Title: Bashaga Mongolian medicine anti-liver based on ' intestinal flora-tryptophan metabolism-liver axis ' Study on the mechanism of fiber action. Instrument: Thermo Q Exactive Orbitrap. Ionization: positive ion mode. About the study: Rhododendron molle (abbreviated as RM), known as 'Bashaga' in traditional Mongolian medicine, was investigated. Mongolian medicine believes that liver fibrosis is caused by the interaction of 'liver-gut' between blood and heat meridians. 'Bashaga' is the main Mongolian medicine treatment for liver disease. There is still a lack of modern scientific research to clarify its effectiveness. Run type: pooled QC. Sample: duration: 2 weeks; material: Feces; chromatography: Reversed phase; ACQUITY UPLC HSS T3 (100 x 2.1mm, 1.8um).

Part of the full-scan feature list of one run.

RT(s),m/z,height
246,135.117,9.0e5
246,384.260,6.5e5
246,397.257,6.3e5
246,245.154,5.4e5
246,472.350,4.7e5
246,361.238,4.7e5
246,277.180,3.3e5
246,549.376,3.0e5
246,295.191,2.5e5
246,205.123,2.3e5
248,246.059,2.2e6
248,367.332,1.9e6
248,150.092,1.4e6
248,214.253,1.2e6
248,321.243,1.1e6
248,333.264,1.1e6
248,439.358,8.5e5
248,357.280,5.2e5
248,421.258,5.1e5
248,429.369,4.6e5
248,421.347,3.8e5
248,407.206,3.2e5
250,347.306,2.3e6
250,302.233,9.4e5
250,475.306,4.6e5
250,384.395,4.6e5
252,379.247,6.2e5
252,345.134,5.8e5
252,301.216,5.6e5
252,359.270,3.5e5
252,515.299,2.4e5
252,285.222,2.0e5
254,331.081,2.7e6
254,277.216,2.1e6
254,487.305,7.4e5
254,229.144,6.3e5
254,441.300,5.7e5
254,348.275,5.4e5
254,615.233,5.3e5
254,285.206,5.0e5
